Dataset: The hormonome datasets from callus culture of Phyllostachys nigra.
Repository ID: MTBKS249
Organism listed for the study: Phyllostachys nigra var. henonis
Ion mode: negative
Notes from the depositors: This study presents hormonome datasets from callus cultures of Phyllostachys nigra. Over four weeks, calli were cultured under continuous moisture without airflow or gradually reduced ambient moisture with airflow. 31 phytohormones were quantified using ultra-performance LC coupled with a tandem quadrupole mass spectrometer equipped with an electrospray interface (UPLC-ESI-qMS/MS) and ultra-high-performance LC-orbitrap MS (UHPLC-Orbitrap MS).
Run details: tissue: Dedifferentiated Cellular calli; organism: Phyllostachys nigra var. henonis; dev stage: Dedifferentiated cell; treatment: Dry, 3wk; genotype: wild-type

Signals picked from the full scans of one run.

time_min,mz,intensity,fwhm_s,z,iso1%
6.09,291.073,3.5e3,8,-,-
6.14,291.091,9.0e4,6,-,-
6.14,289.121,3.4e3,5,-,-
6.15,289.112,3.2e3,8,-,-
6.17,291.172,1.4e4,4,-,-
6.18,289.166,9.9e5,4,-,-
6.29,289.179,1.6e3,4,-,-
6.32,291.072,2.7e3,5,-,-
6.34,291.164,3.3e3,2,-,-
6.37,291.117,5.9e3,5,-,-
6.37,291.063,4.8e3,4,-,-
6.38,289.113,4.0e5,5,-,-
6.39,291.008,1.0e3,3,-,-
6.42,291.181,5.2e4,8,-,-
6.43,289.120,2.6e4,5,-,-
6.43,289.075,6.9e3,10,-,-
6.44,291.108,6.5e4,8,-,-
6.45,291.099,1.1e5,6,-,-
6.47,291.091,3.7e5,5,-,-
6.47,289.166,7.3e5,7,-,-
6.48,289.129,1.5e5,11,-,-
6.52,290.988,2.0e3,16,-,-
6.52,291.123,1.8e3,8,-,-
6.57,291.036,1.3e3,2,-,-
6.57,289.105,4.4e3,5,-,-
6.61,289.140,1.6e3,3,-,-
6.62,290.987,1.9e3,2,-,-
6.64,289.166,5.8e5,7,-,-
6.64,291.171,1.0e4,7,-,-
6.65,291.160,3.4e3,29,-,-
6.66,289.076,1.1e4,5,-,-
6.68,288.965,1.9e3,2,-,-
6.70,291.181,4.7e4,10,-,-
6.71,289.104,4.2e3,5,-,-
6.74,291.036,2.0e3,4,-,-
6.74,291.009,1.0e3,6,-,-
6.76,289.149,2.1e3,3,-,-
6.77,291.083,2.2e3,2,-,-
6.77,289.049,1.5e3,4,-,-
6.80,290.988,2.1e3,20,-,-
6.81,289.049,1.7e3,3,-,-
6.84,291.135,9.4e3,8,-,-
6.84,291.127,2.3e3,3,-,-
6.87,289.120,1.6e4,7,-,-
6.89,291.096,6.9e5,5,-,-
6.90,289.179,4.2e3,4,-,-
6.91,289.083,2.0e4,6,-,-
6.92,289.182,4.2e3,5,-,-
6.93,289.152,3.7e3,4,-,-
6.93,289.049,3.2e3,9,-,-
6.93,289.138,1.4e3,4,-,-
6.94,291.128,2.1e3,3,-,-
6.94,289.104,5.7e3,7,-,-
6.95,289.032,3.0e3,10,-,-
6.98,291.162,1.3e3,2,-,-
7.04,291.171,1.3e4,9,-,-
7.04,289.159,1.3e4,7,-,-
7.05,289.076,6.1e4,9,-,-
7.09,291.124,2.7e3,9,-,-
7.10,289.092,6.0e5,6,-,-
7.12,289.113,3.7e3,4,-,-
7.13,291.072,2.7e3,3,-,-
7.14,291.160,2.7e3,14,-,-
7.18,289.084,2.8e4,9,-,-
7.21,289.062,8.6e4,34,-,-
7.21,291.181,4.8e4,17,-,-
7.22,291.145,2.6e5,6,-,-
7.26,289.166,1.0e6,6,-,-
7.26,289.130,2.1e5,10,-,-
7.26,291.171,1.7e4,6,-,-
7.27,291.128,3.5e3,8,-,-
7.30,289.103,3.8e3,5,-,-
7.33,290.988,1.5e3,3,-,-
7.34,289.083,2.9e4,6,-,-
7.37,289.149,1.2e4,10,-,-
7.37,289.120,9.7e3,6,-,-
7.39,289.112,2.6e3,5,-,-
7.39,291.099,1.4e5,5,-,-
7.42,291.135,8.7e3,7,-,-
7.42,291.073,2.3e3,6,-,-
7.42,291.160,2.3e3,9,-,-
7.48,289.049,2.1e3,2,-,-
7.49,289.112,1.6e3,2,-,-
7.54,137.044,4.9e3,4,-,-
7.54,141.031,3.3e3,3,-,-
7.55,137.036,2.5e3,3,-,-
7.56,137.052,4.1e3,4,-,-
7.56,137.049,3.7e3,5,-,-
7.57,141.056,2.3e4,16,-,-
7.58,141.092,1.3e4,9,-,-
7.58,136.991,2.3e3,4,-,-
7.59,137.036,2.8e3,3,-,-
7.60,137.061,2.4e3,8,-,-
7.61,141.017,4.5e4,47,-,-
7.63,136.991,3.5e3,9,-,-
7.64,140.986,5.0e4,7,-,-
7.67,137.020,1.5e4,8,-,-
7.68,141.019,2.0e4,71,-,-
7.69,136.999,9.3e2,22,-,-
7.70,140.986,4.5e4,3,-,-
7.70,137.036,3.3e3,15,-,-
7.73,141.031,3.6e3,17,-,-
7.76,137.097,1.6e3,10,-,-
7.77,140.986,4.6e4,5,-,-
7.81,141.067,8.5e2,7,-,-
7.83,137.061,3.6e3,12,-,-
7.86,140.986,4.8e4,8,-,-
7.88,137.020,1.7e3,2,-,-
7.89,137.061,3.7e3,6,-,-
7.90,141.031,3.2e3,11,-,-
7.91,137.036,3.3e3,4,-,-
7.95,136.974,1.1e3,4,-,-
7.95,136.999,9.7e2,24,-,-
7.96,141.043,2.1e3,3,-,-
7.96,136.991,3.4e3,15,-,-
7.96,137.097,5.3e2,2,-,-
8.00,141.044,4.7e3,3,-,-
8.02,141.050,8.2e5,8,-,-
8.04,137.061,7.4e3,8,-,-
8.05,137.004,2.2e3,27,-,-
8.09,140.986,4.5e4,4,-,-
8.11,137.024,2.4e5,16,-,-
8.16,137.019,1.2e3,2,-,-
8.19,136.991,2.5e3,22,-,-
8.19,140.986,5.1e4,6,-,-
8.22,137.097,1.3e3,7,-,-
8.23,141.023,7.8e2,2,-,-
8.27,137.097,2.4e3,5,-,-
8.29,140.986,3.7e4,2,-,-
8.29,141.092,1.5e4,18,-,-
8.36,141.056,1.7e4,17,-,-
8.37,137.004,1.2e3,7,-,-
8.39,140.994,8.8e2,2,-,-
8.41,141.002,5.8e3,9,-,-
8.42,140.986,4.6e4,9,-,-
8.45,141.023,4.5e2,2,-,-
8.45,137.044,1.1e3,8,-,-
8.46,137.052,1.7e3,6,-,-
8.50,137.049,1.6e3,7,-,-
8.52,137.019,1.1e3,2,-,-
8.53,141.050,1.2e4,12,-,-
8.56,137.044,1.3e3,6,-,-
8.57,140.986,5.0e4,4,-,-
8.59,136.991,2.8e3,8,-,-
8.61,141.038,3.7e3,7,-,-
8.62,141.092,2.2e4,8,-,-
8.65,136.999,1.2e3,12,-,-
8.67,136.991,2.8e3,5,-,-
8.69,137.036,2.7e3,3,-,-
8.69,137.044,1.0e3,2,-,-
8.72,347.117,1.5e4,5,-,-
8.76,347.198,1.8e3,3,-,-
8.77,347.147,1.1e4,6,-,-
8.77,349.024,2.6e3,5,-,-
8.79,349.223,1.5e4,9,-,-
8.80,349.115,9.7e3,15,-,-
8.80,347.172,2.0e5,6,-,-
8.81,349.105,2.1e4,8,-,-
8.82,349.178,2.1e4,5,-,-
8.83,349.133,8.8e3,8,-,-
8.83,349.070,3.6e3,6,-,-
8.85,347.089,8.9e3,12,-,-
8.86,349.151,4.2e5,11,-,-
8.91,347.079,2.5e3,6,-,-
8.96,349.070,2.3e3,2,-,-
9.02,347.190,1.4e4,5,-,-
9.03,347.126,2.9e4,16,-,-
9.04,347.155,1.0e4,6,-,-
9.05,347.099,5.2e3,25,-,-
9.05,349.163,1.9e6,6,-,-
9.08,347.227,2.7e3,6,-,-
9.09,347.117,1.1e4,8,-,-
9.10,349.223,2.4e4,8,-,-
9.13,349.210,2.5e3,7,-,-
9.20,349.094,2.9e5,5,-,-
9.21,349.187,3.3e5,36,-,-
9.22,347.146,5.6e3,9,-,-
9.24,349.104,1.4e4,12,-,-
9.24,349.179,7.3e3,3,-,-
9.28,346.962,7.4e3,6,-,-
9.29,349.051,1.6e3,2,-,-
9.34,347.090,5.5e3,23,-,-
9.35,347.198,3.5e3,9,-,-
9.36,349.070,2.2e3,3,-,-
9.39,347.126,1.5e5,9,-,-
9.41,347.135,4.1e5,5,-,-
9.43,349.187,4.3e5,7,-,-
9.43,346.995,8.0e4,47,-,-
9.44,347.227,4.8e3,9,-,-
9.48,347.078,9.6e3,4,-,-
9.48,347.144,3.2e3,2,-,-
9.55,179.083,1.5e3,5,-,-
9.62,179.088,6.4e4,6,-,-
9.64,174.122,6.2e2,3,-,-
9.66,174.049,1.3e3,28,-,-
9.68,179.014,2.6e4,62,-,-
9.71,179.119,2.4e4,6,-,-
9.73,174.056,4.6e3,28,-,-
9.77,179.091,1.9e3,5,-,-
9.77,179.083,9.9e2,6,-,-
9.83,174.085,1.4e5,7,-,-
9.85,174.020,2.2e3,16,-,-
9.85,174.078,1.2e3,4,-,-
9.88,174.097,1.7e3,9,-,-
9.89,174.122,7.7e3,7,-,-
9.91,179.056,6.1e3,119,-,-
9.93,178.978,1.9e4,62,-,-
9.95,174.078,6.1e2,3,-,-
10.07,174.041,2.5e3,17,-,-
10.07,179.035,1.5e5,9,-,-
10.10,174.049,1.4e3,8,-,-
10.10,179.048,5.8e4,8,-,-
10.18,179.010,1.0e4,25,-,-
10.19,179.083,1.5e3,14,-,-
10.22,179.002,3.5e3,6,-,-
10.28,179.119,5.1e4,6,-,-
10.29,174.078,6.7e2,3,-,-
10.31,174.097,3.1e3,10,-,-
10.39,174.122,6.9e3,7,-,-
10.43,179.072,4.6e4,10,-,-
10.44,173.995,7.0e2,4,-,-
10.47,179.083,1.2e3,3,-,-
10.54,179.079,1.8e3,3,-,-
10.60,179.088,6.2e5,8,-,-
10.63,174.085,6.2e4,9,-,-
10.63,179.108,2.2e3,3,-,-
10.63,179.100,1.2e3,2,-,-
10.68,174.110,1.4e3,6,-,-
10.72,174.056,1.2e4,8,-,-
10.78,179.010,6.4e3,52,-,-
10.82,179.108,1.5e3,15,-,-
10.84,179.075,1.2e3,2,-,-
10.85,179.046,2.3e3,16,-,-
10.99,179.108,1.1e3,3,-,-
11.00,174.110,2.3e3,6,-,-
11.02,179.071,4.7e5,9,-,-
11.04,174.122,1.8e4,7,-,-
11.05,179.063,3.5e3,8,-,-
11.06,179.081,2.2e3,3,-,-
11.06,173.995,7.9e2,2,-,-
11.14,174.077,3.3e3,9,-,-
11.14,174.020,1.8e3,32,-,-
11.20,179.063,2.8e3,7,-,-
11.21,179.082,1.9e3,4,-,-
11.21,179.061,1.8e3,5,-,-
11.23,179.098,6.1e2,2,-,-
11.25,178.999,4.0e3,119,-,-
11.27,179.108,1.5e3,19,-,-
11.31,173.995,9.5e2,3,-,-
11.33,179.061,2.1e3,3,-,-
11.34,179.006,1.4e3,3,-,-
11.37,179.035,1.3e6,8,-,-
11.41,174.041,1.8e3,48,-,-
11.41,179.044,7.2e3,3,-,-
11.43,179.027,4.8e3,2,-,-
11.44,173.995,9.4e2,4,-,-
11.53,263.056,4.4e3,19,-,-
11.56,263.069,2.3e3,4,-,-
11.59,263.140,1.2e3,3,-,-
11.60,269.123,1.8e3,4,-,-
11.62,263.104,7.3e3,14,-,-
11.63,269.249,2.0e3,3,-,-
11.65,263.093,3.6e4,9,-,-
11.74,269.123,2.3e3,2,-,-
11.74,269.115,1.9e3,11,-,-
11.76,269.067,2.5e3,27,-,-
11.79,269.006,1.1e3,4,-,-
11.80,263.140,1.1e4,6,-,-
11.80,269.159,1.2e3,3,-,-
11.82,269.123,1.7e3,7,-,-
11.83,263.050,1.1e3,3,-,-
11.84,269.059,2.0e3,9,-,-
11.84,269.046,1.1e3,2,-,-
11.87,263.042,1.6e3,3,-,-
11.87,262.935,1.3e3,3,-,-
11.92,269.159,1.9e3,8,-,-
11.98,269.124,2.1e3,9,-,-
11.98,269.249,1.1e3,4,-,-
12.00,263.140,1.6e3,5,-,-
12.05,269.249,1.3e3,4,-,-
12.06,269.167,1.0e4,6,-,-
12.06,269.212,6.3e3,179,-,-
12.10,269.094,4.7e3,5,-,-
12.14,269.006,1.2e3,3,-,-
12.14,269.159,8.2e2,2,-,-
12.14,263.129,3.4e4,7,-,-
12.15,269.115,3.4e3,6,-,-
12.17,263.113,1.1e4,6,-,-
12.17,263.140,3.0e3,8,-,-
12.19,269.103,2.5e5,11,-,-
12.23,263.041,1.4e3,4,-,-
12.25,269.088,7.0e3,12,-,-
12.26,269.176,1.6e4,8,-,-
12.29,263.041,1.4e3,3,-,-
12.29,269.123,3.5e3,8,-,-
12.32,269.023,2.3e3,4,-,-
12.34,263.150,3.7e4,6,-,-
12.39,269.093,2.6e4,5,-,-
12.42,269.159,1.3e4,6,-,-
12.43,269.115,1.7e3,8,-,-
12.43,269.046,4.2e3,7,-,-
12.45,263.104,4.4e5,6,-,-
12.48,263.035,2.0e3,2,-,-
12.49,269.151,1.4e4,5,-,-
12.49,269.067,2.8e3,12,-,-
12.49,263.139,1.3e4,6,-,-
12.60,263.093,6.0e5,6,-,-
12.63,269.159,1.7e3,5,-,-
12.63,269.249,1.2e3,2,-,-
12.67,269.059,2.1e3,5,-,-
12.67,263.069,2.9e3,9,-,-
12.70,269.150,6.8e3,6,-,-
12.70,263.041,1.6e3,6,-,-
12.75,269.067,2.7e3,5,-,-
12.77,269.115,1.2e3,3,-,-
12.80,263.150,9.6e3,8,-,-
12.82,269.158,9.0e2,5,-,-
12.85,262.935,1.1e3,3,-,-
12.86,269.006,9.9e2,4,-,-
12.87,263.129,5.8e4,5,-,-
12.91,269.176,3.8e4,8,-,-
12.94,263.104,9.8e3,12,-,-
12.95,269.130,8.7e3,4,-,-
12.96,269.103,5.7e4,8,-,-
13.03,263.177,4.9e3,5,-,-
13.04,262.976,1.3e3,5,-,-
13.06,269.166,9.7e5,5,-,-
13.12,263.129,4.3e5,6,-,-
13.12,269.175,2.5e4,9,-,-
13.15,269.025,1.8e3,5,-,-
13.18,263.025,3.5e3,6,-,-
13.18,269.006,9.8e2,3,-,-
13.21,269.140,2.4e5,8,-,-
13.27,268.999,4.6e4,6,-,-
13.28,262.976,1.4e3,10,-,-
13.31,269.123,5.6e3,10,-,-
13.31,269.059,9.9e2,3,-,-
13.31,263.041,1.7e3,6,-,-
13.36,263.035,1.4e3,6,-,-
13.36,269.067,2.6e3,11,-,-
13.38,263.140,1.3e3,5,-,-
13.38,269.176,2.0e4,8,-,-
13.39,263.069,2.2e3,6,-,-
13.40,269.159,3.1e4,7,-,-
13.40,263.041,1.6e3,7,-,-
13.43,269.082,2.1e3,9,-,-
13.45,263.035,1.2e3,2,-,-
13.45,262.935,1.1e3,4,-,-
13.47,263.056,3.6e3,17,-,-
13.51,263.140,1.6e3,7,-,-
13.51,262.993,7.2e2,3,-,-
13.52,263.069,2.0e3,5,-,-
13.53,268.999,1.6e4,7,-,-
13.54,262.935,1.5e3,4,-,-
13.55,269.080,3.1e3,6,-,-
13.55,269.151,1.7e3,5,-,-
13.57,269.249,9.9e2,2,-,-
13.59,263.041,2.1e3,5,-,-
13.61,269.026,1.2e3,2,-,-
13.61,263.035,1.8e3,3,-,-
13.64,269.115,3.0e3,15,-,-
13.67,269.123,1.9e3,4,-,-
13.69,263.035,1.4e3,2,-,-
13.70,269.168,1.1e3,3,-,-
13.71,269.067,1.8e3,8,-,-
13.72,262.988,8.8e3,6,-,-
13.74,269.006,1.0e3,4,-,-
13.76,263.149,5.5e3,16,-,-
13.79,263.041,1.4e3,4,-,-
13.81,262.976,1.1e3,3,-,-
13.82,269.123,1.8e3,5,-,-
13.86,269.082,4.8e4,7,-,-
13.91,263.041,1.9e3,3,-,-
13.91,269.070,1.2e3,2,-,-
13.92,269.124,2.5e3,8,-,-
13.92,269.167,1.3e3,4,-,-
13.93,263.140,1.9e3,7,-,-
13.96,262.934,1.7e3,3,-,-
13.98,269.115,2.9e3,11,-,-
13.98,263.035,1.0e3,5,-,-
13.99,269.059,3.6e3,8,-,-
14.02,262.976,9.1e2,2,-,-
14.03,263.041,1.8e3,4,-,-
14.07,263.140,1.7e3,8,-,-
14.08,268.999,8.0e3,7,-,-
14.08,262.976,1.2e3,4,-,-
14.10,269.139,2.8e5,8,-,-
14.14,269.006,1.2e3,4,-,-
14.16,262.934,1.7e3,3,-,-
14.17,263.069,1.4e3,9,-,-
14.21,262.976,9.7e2,3,-,-
14.22,269.082,1.2e3,4,-,-
14.26,269.176,2.4e5,8,-,-
14.26,263.177,1.5e3,5,-,-
14.28,269.067,2.5e3,28,-,-
14.31,263.104,1.2e4,8,-,-
14.32,263.068,1.5e3,6,-,-
14.37,269.006,1.5e3,8,-,-
14.37,269.088,1.1e4,106,-,-
14.42,263.006,2.7e4,6,-,-
